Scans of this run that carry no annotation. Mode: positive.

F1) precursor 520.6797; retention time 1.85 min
104.1071 6
124.9995 5
184.0725 100
459.2463 7
460.2502 15
461.2530 60
485.2613 6
496.3396 17
502.3285 26
504.3441 5
518.3203 16

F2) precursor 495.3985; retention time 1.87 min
151.0968 8
165.0300 18
183.0423 23
184.0728 8
229.0022 48
319.2884 14
336.3075 14
339.2918 71
363.3127 7
379.1110 12
426.3591 100
435.1700 77
462.2961 26
480.3075 99
480.3416 66
491.2344 11
491.3630 8
491.3855 9

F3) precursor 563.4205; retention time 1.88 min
339.2889 6
485.2629 67
522.3538 15
544.3368 100

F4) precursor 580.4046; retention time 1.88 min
184.0728 29
339.2501 6
373.2304 5
485.2627 61
504.3499 5
522.3556 100
544.3368 86
554.3578 5
563.4269 22
572.3707 76
572.4620 18
580.4075 10

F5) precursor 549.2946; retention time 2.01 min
119.0852 7
327.2887 5
473.2633 55
532.2759 9
532.3364 100

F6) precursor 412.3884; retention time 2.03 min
59.0620 76
59.0860 14
135.1171 5
137.1309 9
147.0760 5
147.1196 7
149.1310 7
151.0934 43
159.0182 13
161.1369 8
183.1111 5
235.1470 6
301.2909 24
319.3025 50
336.3224 48
348.2976 15
353.1868 100
353.3205 59

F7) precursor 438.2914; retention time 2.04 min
89.0603 11
133.0857 46
151.0969 5
177.1125 7
195.1215 5
239.1490 100
336.3271 7
353.1865 17
353.3228 8
412.3822 4
421.3501 29

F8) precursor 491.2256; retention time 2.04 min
184.0744 5
229.0017 4
239.1476 57
336.3267 5
339.2924 9
353.1869 11
421.3495 22
435.1717 8
438.2982 6
438.3785 45
480.3064 9
480.3432 100

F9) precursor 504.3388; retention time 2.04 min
229.0035 10
239.1473 41
299.0579 5
339.2911 8
353.1923 5
379.1019 5
421.3517 21
435.1682 14
438.3786 48
445.2654 9
480.3427 100
491.3712 6
504.3370 27

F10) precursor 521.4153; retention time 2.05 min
124.9993 6
184.0732 82
327.2886 5
492.3433 19
510.3550 100

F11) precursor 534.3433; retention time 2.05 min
184.0724 33
327.2870 5
377.0909 6
433.1533 40
465.1816 4
475.2675 6
492.3422 16
510.3549 100
534.3420 16

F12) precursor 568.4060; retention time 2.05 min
184.0723 16
377.0876 6
433.1518 38
475.2687 6
492.3436 11
510.3546 100
534.2706 14
534.3409 11
568.4085 5

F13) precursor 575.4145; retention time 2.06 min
184.0732 15
377.0909 5
433.1530 23
475.2682 5
492.3452 10
510.3524 100
534.2759 10
534.3408 9
568.4049 7
575.4117 19

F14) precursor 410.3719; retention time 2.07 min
59.0624 72
133.1007 6
137.1299 7
149.1345 7
153.1248 7
165.1609 5
209.1872 4
289.2871 10
334.2198 7
335.2905 55
335.3107 10
352.3192 100
410.3708 11

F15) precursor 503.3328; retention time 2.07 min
145.0996 6
151.1395 5
191.1400 5
225.1887 6
335.2963 79
352.3222 100
352.3543 5
410.3675 30
503.3370 56

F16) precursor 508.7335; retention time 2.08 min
147.0200 8
165.0300 5
321.0280 44
335.1757 5
352.3225 4
377.0903 100
433.1513 64
437.1492 5
489.2153 79
493.2029 4
503.3299 8
506.2394 14

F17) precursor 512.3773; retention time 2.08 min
104.1069 10
105.1112 4
124.9996 4
184.0727 75
185.0751 36
186.0766 25
321.0280 37
335.1771 5
377.0904 100
433.1519 72
437.1477 6
456.1389 8
489.2134 99
493.2083 5
494.3492 32
503.3334 11
506.2402 15
508.3738 10

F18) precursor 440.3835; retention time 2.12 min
133.0842 7
147.1162 10
215.1421 7
223.0536 10
239.1480 7
240.1538 7
241.1534 10
244.9973 7
271.2049 10
279.1129 9
321.0262 22
326.3799 8
335.1791 11
377.0893 31
422.3819 10
423.3566 8
433.1526 100
440.3865 13

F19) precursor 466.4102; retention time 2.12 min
133.0865 7
223.0547 9
239.1496 14
240.1511 12
241.1526 14
271.2027 7
279.1139 7
321.0292 17
326.3758 11
335.1714 13
377.0931 33
403.3520 7
422.3773 11
423.3594 10
433.1522 100
437.1439 7
440.3794 17
466.4060 33

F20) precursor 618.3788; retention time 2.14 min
88.1132 32
327.2005 22
509.1816 8
509.4019 6
511.3582 13
526.4307 57
618.3777 100

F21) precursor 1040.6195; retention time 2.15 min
510.3543 100
526.4296 5
618.3775 22
618.4748 7
1040.6211 17

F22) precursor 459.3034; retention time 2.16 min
147.0201 39
165.0318 14
175.0160 5
195.1206 34
223.0537 9
292.9860 12
321.0287 35
333.2475 26
335.1880 5
375.2613 17
375.2951 19
377.0898 100
377.1961 10
377.3159 21
417.3055 17
417.3412 5
437.2467 9
459.3044 87

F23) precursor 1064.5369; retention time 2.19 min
531.2705 10
532.3340 5
533.2782 5
533.3378 4
547.3295 14
569.2283 14
576.3292 42
760.5743 100

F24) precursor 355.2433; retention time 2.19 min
121.1116 10
183.0881 8
295.1915 30
313.2041 57
331.2185 100
355.2458 22

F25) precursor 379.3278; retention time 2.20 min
295.1844 5
313.2021 51
331.2173 100
336.2147 13
355.2479 6
355.2812 82
355.3128 6

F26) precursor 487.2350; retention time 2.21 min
195.1210 6
377.3243 9
394.3492 5
399.3067 64
443.3335 100

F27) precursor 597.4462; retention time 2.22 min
119.0852 8
133.0639 5
263.1276 16
397.1988 8
411.1806 5
510.3540 13
531.2713 73
553.2538 58
576.3292 100
597.4464 27

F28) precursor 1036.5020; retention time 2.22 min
503.3044 15
531.2723 28
548.2972 11
553.2575 7
576.3315 12
597.4443 6
615.4574 25
716.5501 100
1036.5107 8

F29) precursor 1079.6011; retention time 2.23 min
397.1999 6
531.2734 100
532.2756 21
548.2989 36
549.3018 11
590.3287 6
615.4554 6
716.5508 28

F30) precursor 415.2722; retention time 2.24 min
119.0839 15
274.2730 25
295.1974 26
301.1436 13
313.2047 87
331.2136 92
345.2378 9
355.2122 24
373.2331 29
373.2663 23
413.2650 100
415.2745 25

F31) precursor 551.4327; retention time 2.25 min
119.0859 15
133.0637 6
263.1274 13
397.2006 8
411.1809 6
531.2731 100
534.2842 5
548.3021 10

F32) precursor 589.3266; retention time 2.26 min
59.0628 30
263.1261 4
397.2009 4
411.1753 2
531.2715 58
534.2832 4
548.2994 7
571.2325 3
571.4371 5
589.3259 100

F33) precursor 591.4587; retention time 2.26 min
531.2718 42
548.3006 5
589.3257 100
589.4313 23
591.4587 31

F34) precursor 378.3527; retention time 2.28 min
151.0957 100
333.2995 18
350.3245 11
378.3573 6

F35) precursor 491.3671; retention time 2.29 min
151.0953 100
333.3005 19
350.3234 20
378.3580 10
491.3727 7

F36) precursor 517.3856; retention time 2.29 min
151.0958 100
237.1441 4
239.1612 8
333.2996 29
333.3289 4
350.3276 26
378.3563 14
491.3683 19
517.3867 33

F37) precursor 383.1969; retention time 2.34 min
83.0552 4
119.0853 31
147.1162 5
195.1207 5
245.2228 7
274.9730 7
283.2624 100
292.9869 9
335.0323 7
337.2733 9
372.3469 92
377.2632 59
377.3032 15
383.1977 100

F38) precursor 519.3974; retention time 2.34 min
147.0807 5
147.1157 8
211.0524 4
239.1627 8
263.2325 6
283.2615 62
301.2103 11
323.1795 4
358.0593 5
372.3471 70
377.0884 5
377.2652 44
377.2897 6
377.3227 8
383.1963 100
383.2458 9
383.3305 59
519.3989 43

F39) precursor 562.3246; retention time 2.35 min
239.1599 16
283.2614 54
301.2123 7
303.2284 6
323.1757 6
337.2740 7
372.3461 59
377.2004 13
377.2633 43
383.1965 100
383.2825 7
383.3284 46
460.2473 8
503.2514 11
519.2608 6
519.3270 31
519.4016 91
562.3245 63

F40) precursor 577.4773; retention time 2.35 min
119.0857 85
120.0891 32
133.0648 23
283.2648 24
372.3464 28
377.2658 23
383.1973 57
383.3340 38
398.2057 17
503.2534 14
519.3316 20
519.3992 46
531.2709 12
532.2769 100
559.4742 17
562.3237 56
562.3776 28
577.4852 73

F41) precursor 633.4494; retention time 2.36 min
263.1269 3
339.2203 3
372.3461 3
377.2702 3
383.1997 6
383.3283 3
398.2042 3
503.2482 2
519.4016 7
531.2723 2
532.2760 24
559.4668 4
562.3250 9
562.3741 5
573.4196 2
577.3340 34
577.4815 19
633.4504 100

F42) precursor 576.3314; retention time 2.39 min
119.0848 14
327.1996 39
523.4185 8
531.2722 19
540.4451 100
576.3288 20

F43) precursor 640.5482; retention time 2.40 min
279.2308 5
327.1994 9
523.4210 5
531.2724 20
540.4452 50
576.3308 21
577.4792 7
598.5095 5
615.4564 100
640.5483 52

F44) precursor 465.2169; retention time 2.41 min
117.0735 7
119.0837 15
131.0823 5
147.0795 7
197.0716 8
205.1013 6
220.1267 61
223.1474 16
225.0638 11
235.1472 100
236.1217 11
237.1651 8
331.1452 97
331.1899 8
465.2170 28

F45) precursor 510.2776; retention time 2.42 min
177.1118 5
184.0724 19
235.1469 5
283.1748 60
331.1443 6
479.3930 17
492.3438 4
496.3382 18
496.4186 100

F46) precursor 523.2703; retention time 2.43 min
59.0627 6
184.0721 38
220.1264 4
235.1469 9
283.1747 35
331.1443 10
403.2096 5
465.2148 4
479.3894 17
492.3408 11
496.3378 16
496.4178 96
510.3538 100
523.2739 7

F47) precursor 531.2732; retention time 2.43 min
119.0853 59
133.0650 14
184.0726 24
235.1469 8
283.1737 25
331.1450 10
403.2108 9
472.3094 11
479.3924 18
492.3472 7
496.3394 12
496.4196 100
505.3550 7
510.3550 97
523.2685 15
523.3590 46
524.3669 27
531.2711 40

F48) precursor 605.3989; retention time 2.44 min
184.0752 11
235.1472 13
283.1743 29
331.1455 16
403.2103 11
411.1798 10
472.3058 22
479.3898 13
492.3440 15
496.3395 21
496.4188 89
510.3509 100
523.2688 16
523.3568 38
524.3701 36
531.2716 84
531.3808 86
605.4000 47

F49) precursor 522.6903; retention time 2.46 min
239.1487 11
413.2659 11
435.3648 5
452.3930 13
457.3494 23
501.3750 100

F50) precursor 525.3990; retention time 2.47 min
104.1079 10
184.0737 100
185.0760 12
506.3591 10
507.3633 23

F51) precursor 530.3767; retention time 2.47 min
184.0729 31
185.0760 7
507.3613 13
525.3738 100
530.3762 12

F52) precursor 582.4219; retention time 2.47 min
184.0734 6
341.3056 7
487.2798 75
524.3709 47
525.3724 5
546.3538 100
582.4235 5

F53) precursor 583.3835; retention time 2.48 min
184.0732 10
219.1746 100
487.2801 37
524.3708 57
525.3748 22
546.3528 57
583.3853 44

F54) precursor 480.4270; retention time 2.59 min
133.0862 6
149.0230 48
167.0326 18
177.1114 6
195.1222 100
209.0785 9
239.1492 6
279.1589 10
391.2814 26
391.3385 72
408.3651 39
480.4222 10

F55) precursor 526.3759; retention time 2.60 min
177.1113 9
184.0721 23
185.0748 6
186.0771 4
195.1205 11
239.1505 4
283.1747 55
341.3034 12
391.2832 6
391.3418 14
408.3677 9
479.3925 17
480.4263 6
482.3224 15
496.3399 20
496.4196 76
508.3675 5
526.3745 100

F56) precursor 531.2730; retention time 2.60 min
119.0854 100
133.0642 17
184.0728 16
185.0750 6
263.1280 10
283.1744 21
341.3059 7
391.3388 6
397.1983 9
411.1786 7
479.3960 10
482.3214 8
496.3355 8
496.4182 39
508.3614 7
526.3754 86
526.4423 7
531.2708 90

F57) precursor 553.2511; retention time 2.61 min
263.1273 9
283.1758 9
327.1983 23
391.3423 5
397.1994 10
411.1771 6
479.3927 4
482.3183 5
496.3385 8
496.4160 26
505.4229 6
523.4249 8
526.3760 50
531.2712 100
540.4444 46
553.2531 74

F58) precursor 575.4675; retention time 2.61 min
263.1269 6
283.1735 7
327.1984 16
397.1990 9
411.1777 11
419.1866 6
482.3290 5
496.3414 6
496.4206 18
496.4409 7
505.4266 5
526.3755 41
526.4557 8
531.2718 76
540.4465 38
553.2545 100
557.4484 5
575.4651 9

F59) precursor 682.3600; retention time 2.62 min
581.2415 6
637.3026 14
659.2849 31
675.2587 8
682.3605 100

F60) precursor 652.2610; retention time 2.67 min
184.0737 34
185.0794 17
635.2863 100

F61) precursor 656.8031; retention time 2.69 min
337.0224 11
393.0852 12
469.1158 8
525.1779 39
527.1853 5
581.2403 100
582.2429 7
583.2468 23
584.2495 5
637.3024 77
638.3067 5
639.3094 60
640.3123 17
654.3289 4

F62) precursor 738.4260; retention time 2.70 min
102.1277 21
525.1772 9
526.1787 4
527.1837 10
581.2405 31
582.2415 11
583.2469 37
584.2465 10
637.3019 59
638.3024 7
639.3083 76
640.3122 25
654.3275 5
656.3354 8
657.3374 3
659.2824 68
660.2877 7
738.4197 100

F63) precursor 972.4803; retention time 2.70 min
581.2405 10
637.3031 100
638.3059 12
654.3289 28
738.4203 9

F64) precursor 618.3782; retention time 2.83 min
88.1127 28
119.0847 2
263.1279 2
337.2339 2
338.2392 2
398.2043 2
399.2061 3
531.2714 7
532.2745 6
533.2789 42
578.3380 21
578.4819 4
618.3762 100

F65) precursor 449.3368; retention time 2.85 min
59.0618 47
149.0228 100
167.0332 20
191.0717 14
209.0792 10
279.1611 14
301.1404 5
391.2855 50
391.3464 5
413.2656 71
436.3441 28
436.3887 5
449.3424 6

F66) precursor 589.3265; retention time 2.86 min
59.0629 34
119.0855 7
133.0646 4
263.1252 12
397.2000 11
411.1810 6
531.2723 100
553.2521 25
576.3290 30
589.3261 35

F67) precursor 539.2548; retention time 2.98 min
159.0801 10
184.0726 27
493.4053 4
510.3877 100
510.4315 9
539.2534 10

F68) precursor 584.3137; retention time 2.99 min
159.0797 16
175.0162 5
184.0725 28
185.0748 4
510.3887 100
539.2504 20
539.3842 25
539.4019 15
584.3087 19

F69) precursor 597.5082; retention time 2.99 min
59.0616 7
159.0792 14
175.0135 5
184.0723 15
231.0786 5
299.2613 6
493.4080 5
510.3913 100
510.4412 7
539.2548 44
539.3867 39
561.4816 4
562.4977 9
579.4990 4
584.1940 4
584.3135 28
584.4957 5
597.5068 7

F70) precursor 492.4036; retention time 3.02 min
102.1270 100
133.0702 7
149.0218 43
313.1672 14
419.2243 12
475.3020 49

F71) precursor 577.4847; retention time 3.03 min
119.0853 28
120.0889 9
133.0640 7
263.1264 11
307.1165 4
397.2002 9
398.2029 5
411.1788 7
531.2723 100
532.2755 57

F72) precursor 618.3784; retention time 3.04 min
88.1124 34
263.1291 6
397.1988 10
398.2064 8
412.1849 5
531.2717 63
532.2758 85
577.3323 33
599.4616 100
618.3768 37

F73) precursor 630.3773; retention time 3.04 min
307.1157 5
397.1951 5
398.2008 5
411.1772 6
531.2736 77
532.2736 69
577.3323 27
577.4802 7
599.4608 100
618.3778 77
618.4774 51
630.3795 26

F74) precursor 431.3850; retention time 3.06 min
149.0226 100
167.0327 15
191.0682 5
209.0794 5
250.1777 7
279.1584 7
284.2933 13
391.2816 23

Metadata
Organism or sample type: Homo sapiens
Study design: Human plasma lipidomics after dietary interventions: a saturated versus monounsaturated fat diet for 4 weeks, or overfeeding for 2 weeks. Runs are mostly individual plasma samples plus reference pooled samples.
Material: plasma
Title: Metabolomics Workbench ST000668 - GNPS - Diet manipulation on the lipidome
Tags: Metabolomics Workbench, ST000668, MS analysis
